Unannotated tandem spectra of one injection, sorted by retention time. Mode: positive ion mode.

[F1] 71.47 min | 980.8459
95.084,0.58;
109.100,0.42;
121.099,0.40;
135.115,0.36;
265.249,0.29;
603.525,0.58;
631.556,0.26;
653.540,0.25;
681.571,1.00;
683.587,0.23

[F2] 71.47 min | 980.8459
574.546,0.10;
603.585,0.25;
631.633,0.13;
632.652,0.09;
633.719,0.09;
681.776,0.62;
683.633,0.13;
962.358,0.11;
963.153,0.25;
963.922,1.00

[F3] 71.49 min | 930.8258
95.084,0.77;
109.100,0.48;
121.099,0.49;
605.536,0.42;
606.543,0.55;
607.545,0.57;
628.529,0.51;
629.535,0.82;
630.543,0.71;
631.548,1.00

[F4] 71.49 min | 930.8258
605.605,0.14;
606.615,0.13;
607.582,0.16;
628.586,0.20;
629.561,0.22;
630.570,0.22;
631.597,0.32;
657.601,0.11;
895.847,0.14;
913.860,1.00

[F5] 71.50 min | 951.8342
492.515,0.41;
495.521,0.35;
583.515,0.26;
587.443,0.25;
605.600,0.30;
669.345,0.33;
878.496,0.35;
933.411,1.00;
934.264,0.62;
935.181,0.48

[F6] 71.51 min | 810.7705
478.349,0.18;
515.105,0.40;
548.450,0.58;
567.490,0.44;
684.704,1.00;
754.931,0.29;
773.609,0.60;
777.059,0.29;
791.984,0.88;
792.878,0.47

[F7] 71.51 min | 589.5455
95.084,0.52;
97.100,1.00;
107.084,0.10;
109.100,0.34;
111.115,0.49;
121.099,0.29;
123.115,0.16;
135.115,0.27;
149.130,0.13;
265.249,0.11

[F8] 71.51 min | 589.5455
135.025,0.24;
247.283,0.21;
251.196,0.59;
265.196,1.00;
289.287,0.32;
307.246,0.92;
321.331,0.20;
325.336,0.19;
339.256,0.36;
515.562,0.30

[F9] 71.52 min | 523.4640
95.084,1.00;
97.100,0.23;
109.100,0.63;
111.115,0.13;
123.115,0.32;
137.130,0.14;
151.146,0.05;
211.202,0.11;
239.233,0.06;
523.463,0.23

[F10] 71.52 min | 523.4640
109.090,0.10;
137.093,0.13;
151.070,0.14;
211.173,1.00;
239.161,0.93;
259.018,0.04;
267.323,0.06;
297.259,0.05;
351.882,0.05;
505.710,0.08

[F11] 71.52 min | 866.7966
95.084,0.14;
109.100,0.12;
201.161,0.19;
215.176,0.13;
287.233,0.11;
295.238,0.12;
313.248,1.00;
369.274,0.08;
537.518,0.17;
611.531,0.09

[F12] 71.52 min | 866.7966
313.288,0.25;
537.577,1.00;
563.664,0.10;
565.560,0.08;
567.654,0.07;
611.528,0.52;
613.708,0.06;
625.611,0.25;
627.631,0.15;
849.932,0.10

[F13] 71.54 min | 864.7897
95.084,0.26;
97.100,0.12;
109.100,0.21;
239.233,0.14;
551.494,0.22;
563.494,0.38;
565.510,0.72;
577.510,0.58;
579.525,0.27;
591.525,1.00

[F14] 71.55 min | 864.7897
537.562,0.05;
551.522,0.25;
563.532,0.37;
565.595,0.77;
577.544,0.60;
579.658,0.24;
591.572,1.00;
593.639,0.03;
605.577,0.11;
847.942,0.16

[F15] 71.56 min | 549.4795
95.084,0.81;
97.100,0.36;
109.100,0.53;
111.115,0.18;
121.099,0.35;
123.115,0.31;
135.115,0.34;
137.130,0.17;
149.130,0.16;
549.479,1.00

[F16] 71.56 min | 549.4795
135.055,0.22;
149.142,0.15;
211.141,0.46;
219.211,0.27;
237.252,0.74;
239.140,0.47;
247.299,0.15;
265.236,1.00;
313.330,0.38;
475.561,0.21

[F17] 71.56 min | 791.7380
229.230,0.02;
257.269,0.01;
509.493,0.09;
523.504,0.22;
535.545,1.00;
536.592,0.01;
537.608,0.05;
549.540,0.03;
563.565,1.00;
591.687,0.02

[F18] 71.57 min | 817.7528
95.084,0.16;
97.100,0.32;
109.100,0.12;
111.115,0.20;
121.099,0.07;
184.070,1.00;
185.074,0.09;
229.212,0.09;
257.244,0.12;
817.743,0.08

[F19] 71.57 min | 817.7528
293.232,0.06;
535.526,0.45;
543.605,0.08;
549.465,0.28;
561.522,1.00;
563.559,0.66;
575.521,0.19;
589.588,0.75;
743.803,0.06;
799.746,0.13

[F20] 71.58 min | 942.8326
95.084,0.37;
109.100,0.29;
121.099,0.22;
265.249,0.21;
603.526,0.33;
615.525,0.22;
617.541,0.26;
629.541,0.34;
643.556,1.00;
645.572,0.32

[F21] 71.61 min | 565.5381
95.084,0.72;
96.087,0.15;
97.100,1.00;
98.103,0.35;
109.100,0.54;
111.115,0.53;
112.118,0.15;
123.115,0.23;
282.274,0.12;
310.304,0.15

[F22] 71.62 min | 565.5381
239.211,0.26;
253.190,0.27;
281.204,0.29;
282.238,0.43;
283.258,0.23;
289.362,0.25;
291.361,0.39;
307.287,0.30;
308.353,1.00;
324.402,0.19

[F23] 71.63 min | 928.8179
95.084,0.56;
109.100,0.37;
121.099,0.36;
135.115,0.29;
341.300,0.39;
579.525,0.74;
605.541,1.00;
627.525,0.77;
629.540,0.44;
655.556,0.53

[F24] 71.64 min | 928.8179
577.603,0.05;
579.561,0.23;
603.710,0.07;
605.600,0.58;
607.580,0.05;
627.580,0.40;
629.620,0.23;
655.665,0.18;
893.828,0.09;
911.839,1.00

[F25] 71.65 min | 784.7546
184.052,1.00;
390.353,0.10;
461.212,0.16;
474.545,0.09;
506.359,0.11;
513.467,0.18;
724.564,0.58;
725.519,0.10;
766.910,0.15;
767.700,0.23

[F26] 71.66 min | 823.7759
483.552,0.67;
507.568,0.70;
524.521,0.92;
549.571,0.59;
550.732,0.82;
578.720,1.00;
667.716,0.66;
764.674,0.82;
765.783,0.56;
806.157,0.61

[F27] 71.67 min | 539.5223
113.077,0.26;
156.201,0.29;
169.207,0.41;
225.265,0.30;
226.201,0.34;
239.267,0.27;
281.273,0.38;
282.339,1.00;
283.266,0.42;
298.312,0.32

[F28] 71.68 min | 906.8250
95.084,0.40;
184.070,0.54;
578.513,0.53;
579.517,0.51;
604.529,0.25;
605.535,0.48;
606.544,1.00;
607.548,0.97;
632.559,0.43;
633.563,0.56

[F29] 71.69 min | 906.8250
577.582,0.19;
578.593,0.58;
579.580,0.53;
604.638,0.26;
605.636,0.56;
606.623,0.92;
607.603,1.00;
632.660,0.31;
633.655,0.40;
889.858,0.52

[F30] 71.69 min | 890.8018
95.084,0.35;
97.100,0.18;
109.100,0.22;
265.248,0.16;
577.509,0.40;
589.509,0.45;
591.525,1.00;
603.525,0.31;
605.540,0.32;
617.540,0.47

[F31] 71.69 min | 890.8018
577.643,0.49;
579.644,0.46;
589.691,0.64;
603.562,1.00;
605.672,0.98;
607.741,0.57;
617.754,0.49;
633.581,0.87;
634.682,0.90;
873.894,0.59

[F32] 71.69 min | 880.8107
95.084,0.12;
97.100,0.06;
109.100,0.07;
184.070,1.00;
578.514,0.25;
579.518,0.30;
580.528,0.23;
581.532,0.26;
606.544,0.26;
607.548,0.35

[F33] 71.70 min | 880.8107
552.539,0.18;
577.572,0.20;
578.597,0.75;
579.595,1.00;
580.603,0.74;
581.607,0.71;
605.657,0.21;
606.633,0.75;
607.626,0.91;
863.811,0.28

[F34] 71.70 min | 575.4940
93.069,0.19;
95.084,0.89;
97.100,0.34;
109.100,0.58;
121.099,0.51;
123.115,0.36;
135.115,0.50;
137.130,0.19;
149.130,0.22;
575.494,1.00

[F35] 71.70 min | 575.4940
219.222,0.04;
237.242,0.13;
263.239,0.08;
265.245,0.16;
313.300,0.08;
319.222,0.16;
321.291,0.04;
339.315,0.14;
501.509,0.08;
575.487,1.00

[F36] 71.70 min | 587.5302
95.084,0.49;
97.100,1.00;
109.100,0.40;
111.115,0.44;
121.099,0.14;
123.115,0.20;
125.131,0.08;
135.115,0.08;
137.130,0.11;
587.530,0.22

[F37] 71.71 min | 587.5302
163.135,0.18;
289.258,0.47;
305.255,0.12;
307.248,1.00;
319.278,0.21;
417.343,0.13;
489.451,0.09;
529.539,0.24;
531.632,0.10;
569.649,0.34

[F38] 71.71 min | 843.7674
95.084,0.72;
97.100,0.64;
109.100,0.50;
111.115,0.32;
123.115,0.36;
184.070,1.00;
527.474,0.21;
531.505,0.23;
587.530,0.29;
843.767,0.54

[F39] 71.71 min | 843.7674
513.605,0.05;
527.457,0.07;
529.559,0.05;
531.548,0.11;
561.599,0.14;
563.643,0.08;
587.549,1.00;
589.595,0.10;
601.499,0.35;
825.806,0.22

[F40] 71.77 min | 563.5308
95.084,0.38;
97.100,1.00;
109.100,0.26;
111.115,0.54;
121.099,0.12;
123.115,0.14;
125.131,0.11;
135.115,0.15;
323.289,0.11;
563.532,0.48

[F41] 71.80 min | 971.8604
389.338,0.76;
502.192,0.61;
588.635,0.61;
894.544,0.80;
926.344,0.73;
935.153,0.78;
953.184,1.00;
954.172,0.86;
954.902,0.92;
963.455,0.78

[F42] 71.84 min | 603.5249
95.084,0.15;
97.100,0.09;
109.100,0.11;
121.100,0.11;
123.115,0.05;
135.115,0.11;
149.130,0.06;
247.239,0.08;
265.249,0.21;
603.526,1.00

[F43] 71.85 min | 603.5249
135.078,0.05;
149.068,0.05;
163.161,0.04;
165.200,0.03;
247.176,0.22;
265.207,1.00;
321.277,0.24;
339.287,0.25;
529.539,0.19;
547.549,0.06

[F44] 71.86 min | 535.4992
95.084,0.08;
97.100,0.25;
109.100,0.09;
111.115,0.12;
121.100,0.07;
123.115,0.05;
135.115,0.06;
219.207,0.07;
237.218,0.10;
535.501,1.00

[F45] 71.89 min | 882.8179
173.833,0.29;
440.410,0.65;
599.476,1.00;
601.397,0.66;
614.758,0.57;
625.341,0.30;
629.562,0.19;
734.806,0.19;
742.677,0.20;
873.676,0.73

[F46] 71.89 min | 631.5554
93.069,0.25;
95.084,1.00;
97.100,0.54;
107.084,0.25;
109.100,0.66;
111.115,0.21;
121.100,0.56;
123.115,0.28;
135.115,0.51;
149.130,0.25

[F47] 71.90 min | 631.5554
247.201,0.15;
265.214,0.71;
275.245,0.18;
293.251,1.00;
321.276,0.17;
339.290,0.15;
347.302,0.12;
349.300,0.34;
367.311,0.21;
557.572,0.32

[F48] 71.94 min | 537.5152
99.084,0.06;
113.133,0.07;
127.128,0.11;
141.105,0.10;
155.184,0.12;
169.148,0.10;
225.275,0.43;
263.212,0.17;
281.158,1.00;
297.302,0.62

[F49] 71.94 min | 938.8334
589.662,0.11;
591.627,0.13;
592.594,0.30;
593.600,0.24;
639.603,0.09;
652.613,0.05;
653.591,0.09;
654.675,0.03;
655.607,0.07;
921.824,1.00

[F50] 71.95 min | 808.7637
339.280,0.09;
591.727,0.10;
764.466,0.06;
783.137,0.15;
794.904,0.17;
808.766,1.00

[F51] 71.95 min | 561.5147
121.125,0.60;
135.167,0.52;
151.164,0.44;
217.161,0.60;
245.239,1.00;
263.318,0.79;
290.274,0.53;
307.297,0.85;
321.338,0.73;
545.084,0.46

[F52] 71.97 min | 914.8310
95.084,0.97;
97.100,0.44;
109.099,0.68;
111.115,0.29;
121.100,0.43;
123.115,0.40;
135.115,0.30;
184.071,1.00;
574.519,0.48;
602.553,0.26

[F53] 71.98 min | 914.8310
602.629,0.25;
603.652,0.22;
629.580,0.53;
630.677,1.00;
631.578,0.46;
632.629,0.55;
657.686,0.32;
658.643,0.81;
896.951,0.60;
897.986,0.34

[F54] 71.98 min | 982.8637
95.084,0.61;
109.100,0.42;
121.099,0.34;
123.115,0.26;
135.115,0.32;
265.249,0.26;
601.510,0.51;
603.526,0.25;
683.588,1.00;
685.602,0.71

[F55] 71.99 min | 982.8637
601.547,0.17;
603.624,0.09;
627.577,0.06;
629.683,0.06;
655.620,0.11;
659.684,0.08;
683.648,0.46;
685.692,0.20;
947.925,0.11;
965.918,1.00

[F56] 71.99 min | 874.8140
95.084,0.19;
109.100,0.13;
123.114,0.11;
184.070,1.00;
185.074,0.17;
265.251,0.10;
575.495,0.79;
577.510,0.42;
601.509,0.35;
603.527,0.22

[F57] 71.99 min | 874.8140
503.475,0.38;
536.604,0.35;
537.537,0.74;
541.560,1.00;
594.673,0.70;
746.618,0.40;
783.879,0.24;
843.591,0.37;
850.118,0.68;
856.318,0.36

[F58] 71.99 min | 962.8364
100.111,0.16;
256.939,0.07;
311.289,1.00;
327.861,0.07;
460.205,0.07;
568.199,0.07;
652.531,0.09;
658.580,0.09;
680.548,0.10;
828.135,0.08

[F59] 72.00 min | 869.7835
95.084,0.26;
109.100,0.19;
119.084,0.16;
121.099,0.18;
133.099,0.25;
184.070,0.19;
203.176,0.39;
217.192,0.25;
297.254,0.21;
315.264,1.00

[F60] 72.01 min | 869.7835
511.446,0.19;
529.593,0.62;
531.609,0.45;
537.512,1.00;
601.595,0.23;
613.546,0.91;
627.598,0.63;
629.628,0.55;
641.696,0.23;
851.918,0.37

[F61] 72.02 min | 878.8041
95.084,0.26;
97.100,0.13;
109.100,0.17;
123.115,0.11;
184.070,0.10;
239.233,0.12;
265.248,0.14;
577.510,1.00;
579.525,0.94;
605.541,0.89

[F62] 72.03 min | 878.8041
549.594,0.04;
551.520,0.07;
577.528,0.75;
578.594,0.03;
579.583,1.00;
580.524,0.02;
605.571,0.66;
607.682,0.05;
633.646,0.02;
861.790,0.14

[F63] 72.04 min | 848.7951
364.226,0.47;
403.285,0.18;
540.296,0.25;
577.648,1.00;
724.885,0.51;
813.658,0.14;
821.356,0.62;
847.024,0.84

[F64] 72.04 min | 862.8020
480.073,0.15;
561.661,0.23;
606.492,0.56;
777.718,0.27;
837.056,0.64;
841.592,0.51;
851.973,0.28;
862.800,1.00

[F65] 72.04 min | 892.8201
95.084,0.54;
311.232,0.47;
580.528,0.41;
591.525,0.51;
592.528,1.00;
593.540,0.43;
594.544,0.82;
605.541,0.39;
606.544,0.73;
620.559,0.87

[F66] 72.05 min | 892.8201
311.226,0.19;
565.601,1.00;
591.708,0.20;
592.681,0.28;
593.672,0.19;
594.707,0.16;
606.675,0.26;
620.671,0.20;
637.719,0.16;
876.934,0.16

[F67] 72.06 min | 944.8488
95.084,0.27;
97.100,0.15;
109.100,0.18;
135.115,0.16;
265.248,0.19;
603.525,0.28;
617.541,0.46;
631.556,0.38;
645.572,1.00;
659.587,0.12

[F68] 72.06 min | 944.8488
589.571,0.16;
603.592,0.41;
617.652,0.63;
631.565,0.36;
645.590,0.94;
659.715,0.12;
662.609,0.13;
671.597,0.17;
673.712,0.17;
927.993,1.00

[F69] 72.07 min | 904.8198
95.084,0.28;
97.100,0.16;
109.100,0.21;
265.249,0.18;
577.509,0.22;
579.525,0.25;
603.525,0.78;
605.541,1.00;
607.556,0.19;
631.556,0.33

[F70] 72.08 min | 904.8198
575.602,0.11;
577.516,0.23;
579.592,0.35;
603.586,0.68;
605.554,1.00;
607.583,0.17;
631.624,0.29;
633.683,0.05;
659.665,0.02;
887.840,0.15

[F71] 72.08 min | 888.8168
235.194,0.46;
327.119,0.93;
460.359,0.62;
589.634,0.47;
605.469,1.00;
607.069,0.41;
632.503,0.43;
868.263,0.39;
870.823,0.84;
871.737,0.58

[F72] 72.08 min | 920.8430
95.084,0.62;
109.100,0.45;
311.232,0.47;
593.530,0.45;
606.541,0.48;
607.547,0.47;
619.550,0.64;
620.560,0.81;
621.562,1.00;
647.577,0.52

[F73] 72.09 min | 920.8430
591.771,1.00;
592.681,0.50;
593.660,0.48;
606.609,0.37;
607.662,0.50;
620.641,0.45;
621.779,0.36;
639.668,0.33;
653.760,0.38;
903.949,0.74

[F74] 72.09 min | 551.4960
95.084,0.81;
97.100,0.24;
109.100,0.54;
111.115,0.10;
123.115,0.31;
137.130,0.16;
239.233,0.29;
439.196,0.06;
495.258,0.08;
551.494,1.00

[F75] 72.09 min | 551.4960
123.089,0.09;
137.029,0.05;
151.182,0.06;
221.245,0.07;
239.170,1.00;
295.317,0.06;
495.301,0.12

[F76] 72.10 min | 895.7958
95.084,0.20;
109.100,0.14;
203.176,0.37;
217.192,0.26;
297.254,0.25;
313.248,0.56;
315.263,1.00;
563.531,0.22;
653.540,0.23;
895.796,0.58

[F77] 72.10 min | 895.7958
315.307,0.20;
563.568,1.00;
565.617,0.49;
611.731,0.14;
613.604,0.72;
627.634,0.10;
639.646,0.28;
653.636,0.45;
655.589,0.37;
877.909,0.37

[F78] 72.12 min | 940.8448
95.084,0.49;
109.100,0.34;
135.114,0.19;
178.076,0.16;
184.070,1.00;
314.017,0.15;
315.263,0.27;
316.263,0.19;
317.276,0.16;
656.557,0.20

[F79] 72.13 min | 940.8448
591.583,0.06;
592.613,0.13;
593.620,0.10;
613.661,0.06;
655.697,0.07;
656.709,0.15;
659.679,0.06;
880.789,0.05;
922.950,0.21;
923.974,1.00

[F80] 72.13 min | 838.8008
537.604,0.16;
551.459,0.25;
557.425,0.29;
563.559,0.16;
564.637,0.42;
565.605,0.52;
578.567,0.18;
583.668,0.35;
820.829,0.32;
821.790,1.00

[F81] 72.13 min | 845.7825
95.084,0.38;
97.100,1.00;
109.100,0.28;
111.115,0.54;
121.099,0.19;
123.115,0.17;
135.115,0.17;
184.070,0.64;
257.243,0.49;
265.249,0.17

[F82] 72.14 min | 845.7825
307.333,0.02;
321.345,0.05;
563.604,0.39;
571.716,0.06;
577.553,0.09;
589.570,1.00;
603.562,0.07;
617.571,0.02;
771.906,0.06;
828.009,0.08

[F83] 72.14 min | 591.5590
95.084,0.47;
97.100,1.00;
98.103,0.22;
109.100,0.34;
111.115,0.50;
112.119,0.12;
121.099,0.17;
123.115,0.17;
135.115,0.18;
149.130,0.09

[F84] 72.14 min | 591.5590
149.072,0.16;
177.124,0.16;
191.196,0.14;
253.204,0.12;
265.220,0.22;
289.297,0.47;
290.266,0.42;
307.245,0.86;
308.281,1.00;
309.250,0.31

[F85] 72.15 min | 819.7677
95.084,0.08;
97.100,0.34;
109.100,0.06;
111.115,0.17;
125.131,0.05;
184.070,0.16;
239.232,0.05;
257.244,1.00;
551.494,0.06;
563.531,0.13

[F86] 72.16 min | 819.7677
257.284,0.03;
281.349,0.02;
507.684,0.02;
537.558,0.14;
551.615,0.11;
563.587,1.00;
564.468,0.02;
577.683,0.05;
591.721,0.01

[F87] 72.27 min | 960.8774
95.084,0.43;
97.100,0.27;
109.100,0.31;
265.249,0.25;
604.529,0.35;
605.531,0.31;
632.560,0.45;
633.563,0.55;
660.590,0.96;
661.592,1.00

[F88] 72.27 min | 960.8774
537.613,0.49;
538.630,1.00;
563.505,0.39;
592.525,0.42;
620.754,0.38;
637.390,0.35;
648.831,0.86;
662.499,0.36;
683.828,0.40;
898.476,0.49

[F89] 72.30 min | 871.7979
95.084,0.56;
97.100,0.87;
109.100,0.42;
111.115,0.52;
121.099,0.22;
123.115,0.27;
135.115,0.22;
137.130,0.16;
184.070,1.00;
871.789,0.31

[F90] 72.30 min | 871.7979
563.544,0.08;
587.550,0.08;
589.563,1.00;
591.632,0.06;
601.615,0.06;
603.534,0.16;
615.564,0.45;
617.570,0.06;
629.590,0.15;
853.823,0.10

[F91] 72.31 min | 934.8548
95.084,0.49;
578.512,0.51;
579.516,0.56;
606.543,0.81;
607.547,0.76;
633.565,0.57;
634.574,0.95;
635.578,1.00;
660.589,0.51;
661.593,0.73

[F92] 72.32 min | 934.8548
578.606,0.55;
579.595,0.51;
606.610,0.76;
607.614,0.80;
632.657,0.38;
633.649,0.63;
634.633,0.82;
635.712,1.00;
661.644,0.62;
917.908,0.82

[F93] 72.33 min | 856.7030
184.068,1.00;
505.045,0.11;
517.795,0.08;
518.784,0.15;
531.822,0.08;
600.675,0.18;
661.666,0.10;
799.902,0.10;
828.690,0.09;
838.609,0.15

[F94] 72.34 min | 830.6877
184.078,0.23;
370.813,0.16;
546.554,0.13;
622.728,0.16;
632.701,0.45;
719.779,0.12;
747.053,0.24;
812.585,1.00;
824.190,0.17;
825.930,0.38

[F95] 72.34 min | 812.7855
221.112,0.15;
474.518,0.50;
486.408,0.18;
487.273,0.32;
530.293,1.00;
545.111,0.29;
701.252,0.52;
758.438,0.23;
768.909,0.22;
795.380,0.78

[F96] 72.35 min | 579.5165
95.084,1.00;
96.088,0.22;
97.100,0.40;
109.100,0.65;
110.103,0.17;
111.115,0.17;
121.099,0.29;
123.115,0.28;
135.115,0.24;
579.518,0.27

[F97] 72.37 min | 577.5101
95.084,0.48;
97.100,0.24;
109.100,0.34;
111.115,0.11;
121.099,0.20;
123.115,0.17;
135.115,0.17;
239.233,0.14;
265.248,0.17;
577.509,1.00

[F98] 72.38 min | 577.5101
134.993,0.08;
149.073,0.06;
151.119,0.07;
239.177,0.47;
247.186,0.23;
265.203,1.00;
313.239,0.23;
321.345,0.22;
503.574,0.14;
521.668,0.06

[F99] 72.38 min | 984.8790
95.084,0.31;
97.100,0.13;
109.100,0.22;
121.099,0.19;
123.115,0.12;
135.115,0.18;
265.249,0.24;
603.525,0.55;
657.571,0.10;
685.602,1.00

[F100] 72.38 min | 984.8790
575.580,0.07;
601.637,0.08;
603.585,0.48;
629.622,0.06;
631.624,0.06;
657.689,0.11;
685.662,1.00;
687.678,0.07;
713.716,0.07;
967.953,0.54

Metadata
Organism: Homo sapiens
Acquired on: LTQ Orbitrap Velos
This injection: strain: Calu-3; material: cultured lung cells, lipid extract; extract: MPLEx chloroform/methanol, organic phase (lipids); time: 48 h; treatment: pandemic H1N1 influenza virus (Cal04); method: lipidomics LC-MS/MS, positive mode, C18 column, LTQ Orbitrap Velos
Data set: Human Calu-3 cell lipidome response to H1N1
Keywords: omics, lipidomics, H7N9
